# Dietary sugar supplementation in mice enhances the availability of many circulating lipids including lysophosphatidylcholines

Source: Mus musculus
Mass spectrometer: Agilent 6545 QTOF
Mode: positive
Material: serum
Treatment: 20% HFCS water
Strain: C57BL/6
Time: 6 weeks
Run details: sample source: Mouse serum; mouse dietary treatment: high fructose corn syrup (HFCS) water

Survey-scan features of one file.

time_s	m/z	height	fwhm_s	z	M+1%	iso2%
360	892.5	3.3e2	8	-	-	-
362	510.4	1.2e3	8	1	31	-
362	338.4	5.2e2	11	-	-	-
362	333.3	4.3e2	26	-	-	-
362	820.5	3.6e2	3	-	-	-
362	523.4	3.5e2	4	-	-	-
363	438.4	1.5e3	8	-	-	-
363	421.4	3.6e2	2	-	-	-
363	328.4	1.1e3	13	1	29	-
363	394.4	9.8e2	24	-	-	-
363	214.9	3.5e2	15	-	-	-
363	908.6	2.6e2	3	-	-	-
364	350.3	4.2e2	3	-	-	-
364	321.2	5.6e2	8	-	-	-
364	610.8	2.9e2	2	-	-	-
365	424.4	8.0e2	6	1	37	-
365	310.3	1.1e3	12	-	-	-
366	281.3	4.0e2	7	-	-	-
367	616.5	3.9e2	19	-	-	-
368	464.4	4.3e2	7	-	-	-
369	528.4	3.3e2	23	-	-	-
370	350.3	4.8e2	4	-	-	-
370	864.5	4.1e2	11	-	-	-
370	1166.7	4.0e2	23	-	-	-
370	952.6	3.2e2	4	-	-	-
370	666.4	3.7e2	5	-	-	-
370	1298.7	3.6e2	10	-	-	-
371	748.8	1.1e3	12	-	-	-
371	990.7	4.6e2	78	-	-	-
371	702.5	4.6e2	14	-	-	-
371	902.8	3.2e2	6	-	-	-
371	660.5	2.5e2	6	-	-	-
372	380.3	5.2e2	7	-	-	-
372	377.3	6.9e2	25	-	-	-
373	363.3	5.4e2	6	-	-	-
373	588.8	3.9e2	5	-	-	-
373	442.4	3.5e2	6	-	-	-
375	441.4	1.3e3	8	-	-	-
375	337.3	9.8e2	9	-	-	-
375	760.5	4.6e2	13	-	-	-
375	220.2	5.7e2	7	-	-	-
375	455.5	4.9e2	9	-	-	-
375	659.5	2.8e2	10	-	-	-
376	376.3	1.2e3	9	-	-	-
377	298.3	3.2e2	3	-	-	-
377	892.5	3.0e2	10	-	-	-
379	319.3	5.4e2	10	-	-	-
379	588.8	3.6e2	6	-	-	-
380	528.4	3.3e2	4	-	-	-
380	508.4	5.3e2	8	-	-	-
381	412.9	3.8e2	32	-	-	-
381	434.8	3.5e2	3	-	-	-
382	672.4	3.5e2	5	-	-	-
382	358.4	4.6e2	5	-	-	-
383	658.5	6.7e2	15	-	-	-
383	578.3	3.6e2	5	-	-	-
383	864.5	3.5e2	16	-	-	-
383	1166.7	3.2e2	10	-	-	-
383	902.8	2.5e2	2	-	-	-
384	430.4	6.2e2	6	-	-	-
384	615.5	3.6e2	11	-	-	-
384	489.2	1.0e3	7	-	-	-
384	748.8	9.1e2	10	-	-	-
384	321.2	6.7e2	7	-	-	-
384	506.2	5.2e2	6	-	-	-
384	462.8	4.0e2	6	-	-	-
385	936.6	2.8e2	3	-	-	-
386	511.2	5.4e2	6	-	-	-
386	281.3	2.9e2	3	-	-	-
386	614.5	9.5e2	15	-	-	-
387	792.8	7.0e2	12	-	-	-
387	275.3	2.8e2	4	-	-	-
387	440.4	2.8e2	5	-	-	-
389	257.3	3.4e2	6	-	-	-
390	440.4	5.5e2	7	-	-	-
390	636.4	4.8e2	13	-	-	-
391	335.3	7.4e2	12	-	-	-
392	453.4	1.2e3	11	1	28	-
392	374.3	1.1e3	10	-	-	-
392	1166.7	3.7e2	12	-	-	-
392	528.4	3.7e2	11	-	-	-
392	571.5	4.8e2	13	-	-	-
393	484.4	3.5e2	11	-	-	-
393	500.4	5.1e2	6	-	-	-
394	237.1	5.1e2	4	-	-	-
394	1188.7	2.3e2	4	-	-	-
395	486.3	5.7e2	8	-	-	-
395	434.8	3.3e2	7	-	-	-
395	814.8	4.4e2	93	-	-	-
395	382.4	3.6e2	3	-	-	-
396	570.5	1.2e3	14	-	-	-
396	526.4	1.1e3	8	-	-	-
396	748.8	8.8e2	10	-	-	-
396	610.8	3.2e2	22	-	-	-
397	237.1	6.4e2	4	-	-	-
397	892.5	3.4e2	15	-	-	-
397	257.3	3.3e2	7	-	-	-
398	572.4	3.1e2	13	-	-	-
398	390.9	3.0e2	4	-	-	-
398	716.4	4.5e2	54	-	-	-
399	522.4	3.2e2	4	-	-	-
399	1342.7	2.8e2	4	-	-	-
400	528.9	4.5e2	31	-	-	-
400	484.4	4.1e2	7	-	-	-
400	760.5	4.7e2	27	-	-	-
401	526.4	1.2e3	7	1	31	-
402	864.5	3.4e2	3	-	-	-
402	293.3	7.7e2	10	-	-	-
402	184.1	4.4e2	8	-	-	-
402	412.9	4.1e2	28	-	-	-
402	672.4	3.6e2	14	-	-	-
404	908.6	2.7e2	11	-	-	-
404	353.3	3.8e2	7	-	-	-
406	610.8	3.1e2	12	-	-	-
406	892.5	3.6e2	5	-	-	-
406	952.6	2.6e2	11	-	-	-
406	864.5	3.6e2	6	-	-	-
406	672.4	2.5e2	2	-	-	-
407	748.8	9.8e2	6	-	-	-
407	483.4	3.8e2	12	-	-	-
407	588.8	3.6e2	17	-	-	-
407	1320.7	3.5e2	11	-	-	-
407	484.4	3.4e2	3	-	-	-
407	1342.7	2.9e2	5	-	-	-
408	820.5	4.1e2	26	-	-	-
408	434.8	3.6e2	3	-	-	-
408	1166.7	3.6e2	22	-	-	-
408	616.5	3.4e2	7	-	-	-
408	321.2	8.9e2	7	-	-	-
408	265.3	2.5e2	3	-	-	-
409	1298.7	3.0e2	5	-	-	-
409	482.4	1.3e3	14	-	-	-
409	1012.7	2.6e2	8	-	-	-
410	281.3	3.1e2	16	-	-	-
412	411.2	1.4e3	8	1	32	-
412	438.4	1.1e3	14	-	-	-
412	498.3	1.0e3	7	-	-	-
412	214.9	2.8e2	9	-	-	-
413	512.3	6.5e2	8	-	-	-
413	528.9	3.7e2	3	-	-	-
413	263.2	3.4e2	5	-	-	-
414	892.5	2.7e2	4	-	-	-
414	1320.7	3.6e2	17	-	-	-
414	1100.8	3.5e2	14	-	-	-
415	239.1	3.1e2	13	-	-	-
415	616.5	2.9e2	2	-	-	-
415	440.4	2.8e2	4	-	-	-
416	484.4	3.3e2	16	-	-	-
418	528.4	2.6e2	6	-	-	-
419	716.4	4.2e2	17	-	-	-
420	462.8	4.3e2	41	-	-	-
420	257.3	4.1e2	6	-	-	-
420	425.2	2.6e2	4	-	-	-
420	528.9	2.6e2	5	-	-	-
421	1012.7	2.5e2	3	-	-	-
422	651.4	7.6e2	11	-	-	-
423	908.6	2.9e2	5	-	-	-
423	650.4	1.8e3	11	-	-	-
423	864.5	4.0e2	9	-	-	-
424	482.3	7.4e2	7	-	-	-
424	411.2	5.4e2	7	-	-	-
425	610.8	3.7e2	7	-	-	-
425	660.6	2.8e2	7	-	-	-
425	498.3	4.7e2	8	-	-	-
426	214.9	3.2e2	7	-	-	-
427	394.4	5.6e2	13	-	-	-
427	820.5	3.7e2	15	-	-	-
427	588.8	2.5e2	6	-	-	-
430	528.9	3.6e2	16	-	-	-
430	892.5	3.4e2	15	-	-	-
431	908.6	3.0e2	5	-	-	-
431	572.4	2.8e2	4	-	-	-
431	672.4	2.9e2	7	-	-	-
432	257.3	3.0e2	10	-	-	-
433	528.4	4.1e2	4	-	-	-
433	722.3	3.9e2	5	-	-	-
433	184.1	3.3e2	4	-	-	-
433	439.4	3.9e2	3	-	-	-
433	760.5	3.8e2	38	-	-	-
433	1100.8	3.3e2	9	-	-	-
434	546.4	1.0e3	6	-	-	-
434	748.8	8.1e2	10	-	-	-
434	412.9	4.1e2	14	-	-	-
434	372.4	3.4e2	11	-	-	-
434	434.8	3.2e2	10	-	-	-
435	352.3	5.5e2	8	-	-	-
435	892.5	4.0e2	5	-	-	-
435	1012.7	2.6e2	9	-	-	-
438	836.8	2.9e2	3	-	-	-
439	420.3	6.3e2	7	-	-	-
439	171.1	4.6e2	6	-	-	-
440	528.4	3.0e2	6	-	-	-
440	748.8	6.6e2	13	-	-	-
440	264.9	3.8e2	28	-	-	-
440	390.9	2.7e2	4	-	-	-
441	460.5	3.4e2	6	-	-	-
441	716.4	3.3e2	4	-	-	-
441	590.4	2.8e2	5	-	-	-
442	1320.7	2.6e2	4	-	-	-
442	1166.7	3.3e2	6	-	-	-
